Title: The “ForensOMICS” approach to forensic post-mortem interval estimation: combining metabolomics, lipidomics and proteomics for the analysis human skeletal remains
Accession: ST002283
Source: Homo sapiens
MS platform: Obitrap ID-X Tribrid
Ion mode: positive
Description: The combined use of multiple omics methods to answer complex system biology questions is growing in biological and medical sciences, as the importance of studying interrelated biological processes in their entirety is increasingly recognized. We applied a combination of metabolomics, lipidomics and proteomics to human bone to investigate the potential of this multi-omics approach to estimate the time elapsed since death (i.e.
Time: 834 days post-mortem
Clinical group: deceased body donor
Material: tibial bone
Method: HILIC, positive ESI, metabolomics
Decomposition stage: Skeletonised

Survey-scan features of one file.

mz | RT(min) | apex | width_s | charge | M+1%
283.1619 | 8.40 | 2.6e5 | 2 | - | -
615.9554 | 8.40 | 2.1e5 | 15 | - | -
748.0337 | 8.40 | 1.7e5 | 5 | 2 | 55
571.9292 | 8.40 | 1.5e5 | 14 | - | -
497.2345 | 8.40 | 1.3e5 | 3 | - | -
557.4118 | 8.40 | 1.3e5 | 5 | - | -
427.2655 | 8.40 | 1.1e5 | 8 | - | -
712.0055 | 8.40 | 1.0e5 | 4 | 2 | 48
689.9921 | 8.40 | 1.0e5 | 15 | - | -
535.3989 | 8.40 | 9.7e4 | 16 | - | -
835.5843 | 8.40 | 8.3e4 | 6 | - | -
486.2662 | 8.40 | 7.9e4 | 5 | - | -
643.4043 | 8.40 | 7.4e4 | 11 | - | -
703.5059 | 8.41 | 3.1e5 | 12 | - | -
261.1801 | 8.41 | 2.6e5 | 3 | - | -
216.1447 | 8.41 | 2.2e5 | 5 | - | -
726.0209 | 8.41 | 1.9e5 | 5 | 1 | 21
117.7254 | 8.41 | 1.8e5 | 3 | - | -
601.4379 | 8.41 | 1.7e5 | 10 | - | -
118.4478 | 8.41 | 1.7e5 | 3 | - | -
333.2235 | 8.41 | 1.4e5 | 4 | - | -
505.3886 | 8.41 | 1.3e5 | 9 | 2 | 55
652.4103 | 8.41 | 1.0e5 | 8 | - | -
377.1848 | 8.41 | 9.8e4 | 4 | - | -
410.2379 | 8.41 | 9.4e4 | 5 | - | -
668.3352 | 8.41 | 9.2e4 | 4 | - | -
734.0183 | 8.41 | 8.6e4 | 11 | - | -
753.4699 | 8.41 | 7.9e4 | 9 | - | -
860.6650 | 8.41 | 7.8e4 | 10 | - | -
486.2913 | 8.41 | 7.4e4 | 8 | - | -
537.6756 | 8.41 | 7.2e4 | 5 | - | -
271.1756 | 8.42 | 2.8e5 | 5 | 1 | 14
463.1905 | 8.42 | 2.7e5 | 5 | 1 | 29
156.0416 | 8.42 | 1.3e5 | 5 | - | -
696.3663 | 8.42 | 8.1e4 | 4 | - | -
119.0827 | 8.43 | 2.6e5 | 5 | - | -
176.1387 | 8.43 | 2.1e5 | 5 | - | -
293.1576 | 8.43 | 1.4e5 | 5 | - | -
173.4614 | 8.43 | 1.3e5 | 4 | - | -
118.4503 | 8.43 | 1.1e5 | 5 | - | -
226.1542 | 8.44 | 2.3e5 | 5 | - | -
130.0857 | 8.44 | 1.8e5 | 5 | - | -
117.7229 | 8.44 | 1.0e5 | 5 | - | -
461.2498 | 8.45 | 7.9e4 | 4 | - | -
345.2126 | 8.45 | 7.4e4 | 10 | - | -
446.2391 | 8.46 | 2.5e5 | 4 | 1 | 26
317.1922 | 8.46 | 1.4e5 | 3 | - | -
354.2130 | 8.47 | 3.0e5 | 4 | - | -
372.2350 | 8.47 | 1.4e5 | 4 | - | -
376.1953 | 8.48 | 9.2e4 | 5 | - | -
398.2391 | 8.49 | 8.7e4 | 4 | - | -
349.1855 | 8.49 | 8.4e4 | 4 | - | -
130.1585 | 8.51 | 2.8e5 | 2 | - | -
337.1860 | 8.51 | 2.3e5 | 8 | - | -
370.1718 | 8.51 | 1.1e5 | 6 | - | -
596.3030 | 8.51 | 1.0e5 | 5 | 1 | 34
200.1388 | 8.53 | 3.4e5 | 5 | 1 | 11
413.2503 | 8.54 | 1.7e5 | 5 | 1 | 28
244.1648 | 8.54 | 1.6e5 | 5 | 1 | 11
512.2455 | 8.54 | 1.0e5 | 6 | 1 | 32
384.2351 | 8.54 | 7.4e4 | 12 | - | -
130.1586 | 8.56 | 3.3e5 | 5 | - | -
609.2974 | 8.56 | 1.6e5 | 4 | 1 | 34
412.2547 | 8.56 | 1.5e5 | 4 | - | -
631.2793 | 8.56 | 1.3e5 | 5 | 1 | 31
454.2652 | 8.56 | 1.3e5 | 5 | - | -
283.1746 | 8.56 | 1.2e5 | 14 | 1 | 15
415.2543 | 8.56 | 8.0e4 | 5 | - | -
439.2655 | 8.56 | 7.2e4 | 6 | - | -
538.2606 | 8.57 | 2.0e5 | 6 | 1 | 29
132.0763 | 8.57 | 1.7e5 | 4 | - | -
560.2423 | 8.57 | 1.6e5 | 4 | 1 | 28
313.1973 | 8.57 | 1.6e5 | 4 | 1 | 19
423.2342 | 8.57 | 8.3e4 | 5 | - | -
345.1437 | 8.57 | 7.9e4 | 4 | - | -
445.2163 | 8.57 | 7.6e4 | 4 | - | -
285.1912 | 8.60 | 1.3e5 | 5 | - | -
315.2018 | 8.60 | 1.1e5 | 4 | - | -
583.2820 | 8.60 | 1.1e5 | 5 | 1 | 33
130.0858 | 8.60 | 8.8e4 | 4 | - | -
420.2232 | 8.60 | 7.6e4 | 3 | - | -
342.2129 | 8.61 | 3.8e5 | 7 | 1 | 14
145.0967 | 8.61 | 2.7e5 | 26 | 1 | 6
313.1861 | 8.61 | 2.6e5 | 6 | 1 | 16
215.1384 | 8.61 | 1.2e5 | 5 | - | -
428.2494 | 8.61 | 1.0e5 | 5 | - | -
557.3276 | 8.61 | 8.0e4 | 10 | 1 | 32
601.9396 | 8.61 | 7.8e4 | 8 | - | -
301.1861 | 8.61 | 7.4e4 | 5 | - | -
287.1817 | 8.62 | 1.2e5 | 10 | - | -
441.2086 | 8.62 | 1.1e5 | 5 | 1 | 28
187.1435 | 8.62 | 7.3e4 | 4 | - | -
364.1951 | 8.63 | 1.6e5 | 8 | - | -
537.2652 | 8.63 | 1.2e5 | 5 | - | -
510.3023 | 8.63 | 1.1e5 | 5 | 1 | 20
189.1228 | 8.64 | 2.5e5 | 6 | 1 | 9
532.2840 | 8.64 | 7.9e4 | 5 | - | -
293.1576 | 8.65 | 8.4e4 | 5 | - | -
130.1586 | 8.67 | 3.4e5 | 5 | - | -
271.1756 | 8.67 | 2.2e5 | 4 | 1 | 11
173.4605 | 8.67 | 1.5e5 | 2 | - | -
481.2868 | 8.67 | 1.5e5 | 2 | 1 | 12
584.3381 | 8.67 | 1.4e5 | 3 | 1 | 28
267.1421 | 8.67 | 1.3e5 | 5 | - | -
329.2287 | 8.67 | 1.1e5 | 4 | - | -
682.3962 | 8.67 | 1.1e5 | 3 | 1 | 48
274.1753 | 8.67 | 1.0e5 | 5 | - | -
525.3019 | 8.67 | 8.8e4 | 7 | - | -
471.2915 | 8.67 | 8.7e4 | 4 | - | -
658.3318 | 8.67 | 7.7e4 | 4 | - | -
226.1543 | 8.67 | 7.6e4 | 4 | - | -
255.1444 | 8.67 | 7.5e4 | 4 | - | -
731.4562 | 8.67 | 7.3e4 | 5 | 2 | 64
385.1714 | 8.68 | 1.4e5 | 4 | - | -
241.1539 | 8.70 | 3.7e5 | 8 | - | -
117.1018 | 8.70 | 1.9e5 | 5 | - | -
100.0753 | 8.70 | 1.3e5 | 5 | - | -
358.2186 | 8.71 | 7.6e4 | 5 | - | -
130.1586 | 8.73 | 3.7e5 | 3 | - | -
328.1969 | 8.73 | 2.7e5 | 4 | 1 | 16
257.1348 | 8.73 | 2.2e5 | 4 | - | -
320.1708 | 8.73 | 2.0e5 | 4 | 1 | 16
350.1792 | 8.73 | 1.8e5 | 4 | - | -
383.2284 | 8.73 | 1.7e5 | 7 | - | -
159.1123 | 8.73 | 1.5e5 | 5 | - | -
115.0862 | 8.73 | 1.5e5 | 5 | - | -
113.1069 | 8.73 | 1.1e5 | 8 | - | -
216.1336 | 8.73 | 1.0e5 | 7 | - | -
414.2338 | 8.73 | 1.0e5 | 9 | - | -
469.2756 | 8.73 | 8.8e4 | 5 | - | -
357.2126 | 8.73 | 8.3e4 | 5 | - | -
779.4493 | 8.73 | 8.2e4 | 5 | 1 | 47
458.2348 | 8.73 | 7.9e4 | 5 | - | -
522.3018 | 8.73 | 7.8e4 | 5 | - | -
197.1027 | 8.73 | 7.5e4 | 5 | - | -
458.2059 | 8.73 | 7.2e4 | 3 | - | -
228.1448 | 8.74 | 1.2e5 | 4 | - | -
538.2604 | 8.74 | 1.1e5 | 5 | 1 | 28
470.2716 | 8.74 | 8.6e4 | 4 | - | -
188.1387 | 8.75 | 1.1e5 | 5 | - | -
639.3078 | 8.77 | 7.5e4 | 4 | 1 | 32
425.2500 | 8.78 | 4.0e5 | 5 | 1 | 15
130.1585 | 8.78 | 3.6e5 | 3 | 1 | 12
447.2318 | 8.78 | 3.5e5 | 6 | 1 | 20
126.0545 | 8.78 | 2.9e5 | 41 | - | -
313.1972 | 8.78 | 2.8e5 | 5 | 1 | 13
356.2284 | 8.78 | 2.3e5 | 6 | 1 | 19
384.2345 | 8.78 | 2.3e5 | 3 | 1 | 14
526.3075 | 8.78 | 1.8e5 | 3 | 1 | 24
400.1820 | 8.78 | 1.8e5 | 4 | - | -
117.1382 | 8.78 | 1.8e5 | 15 | - | -
442.2762 | 8.78 | 1.5e5 | 3 | 1 | 16
422.1639 | 8.78 | 1.5e5 | 4 | 1 | 29
138.0545 | 8.78 | 1.3e5 | 3 | - | -
245.1600 | 8.78 | 1.2e5 | 4 | - | -
413.2500 | 8.78 | 1.0e5 | 3 | - | -
125.9858 | 8.78 | 9.9e4 | 28 | - | -
173.4601 | 8.78 | 9.3e4 | 9 | - | -
386.2390 | 8.78 | 8.9e4 | 4 | - | -
401.1848 | 8.78 | 8.7e4 | 4 | - | -
501.3020 | 8.78 | 8.1e4 | 3 | 1 | 30
315.2130 | 8.78 | 7.7e4 | 4 | - | -
378.2107 | 8.78 | 7.4e4 | 4 | - | -
175.1184 | 8.79 | 2.3e5 | 4 | - | -
361.1839 | 8.79 | 1.1e5 | 8 | 1 | 24
242.1603 | 8.81 | 1.2e5 | 4 | - | -
285.1912 | 8.81 | 9.6e4 | 5 | - | -
313.1860 | 8.82 | 1.1e5 | 6 | - | -
304.1315 | 8.82 | 1.0e5 | 6 | - | -
260.1596 | 8.82 | 7.2e4 | 4 | - | -
259.1756 | 8.83 | 1.2e5 | 8 | - | -
338.1790 | 8.83 | 1.1e5 | 6 | - | -
316.1968 | 8.83 | 8.6e4 | 7 | - | -
223.1070 | 8.87 | 1.7e5 | 3 | 1 | 10
518.2686 | 8.87 | 1.3e5 | 5 | 1 | 21
384.2235 | 8.87 | 1.3e5 | 3 | - | -
421.2163 | 8.87 | 1.2e5 | 3 | 1 | 17
281.1576 | 8.87 | 8.2e4 | 12 | - | -
765.4325 | 8.87 | 7.7e4 | 6 | - | -
358.2189 | 8.88 | 2.2e5 | 6 | 1 | 13
157.0966 | 8.88 | 2.2e5 | 4 | - | -
429.2558 | 8.88 | 1.3e5 | 4 | - | -
496.2865 | 8.88 | 9.8e4 | 5 | - | -
399.2344 | 8.88 | 9.5e4 | 6 | - | -
240.1335 | 8.88 | 8.9e4 | 3 | - | -
373.2191 | 8.88 | 7.7e4 | 5 | - | -
172.1075 | 8.88 | 8.3e4 | 5 | - | -
267.1421 | 8.89 | 1.5e5 | 6 | - | -
194.0894 | 8.89 | 7.5e4 | 6 | - | -
349.8912 | 8.90 | 1.0e5 | 7 | - | -
420.8843 | 8.90 | 9.3e4 | 3 | - | -
488.8713 | 8.90 | 8.7e4 | 3 | - | -
624.8452 | 8.90 | 8.3e4 | 3 | - | -
556.8583 | 8.90 | 8.0e4 | 3 | - | -
556.3912 | 8.90 | 7.7e4 | 5 | 1 | 28
352.8968 | 8.90 | 7.2e4 | 3 | - | -
281.9036 | 8.91 | 2.0e5 | 5 | - | -
417.8787 | 8.91 | 1.8e5 | 3 | - | -
621.8396 | 8.91 | 1.7e5 | 2 | - | -
553.8524 | 8.91 | 1.4e5 | 3 | - | -
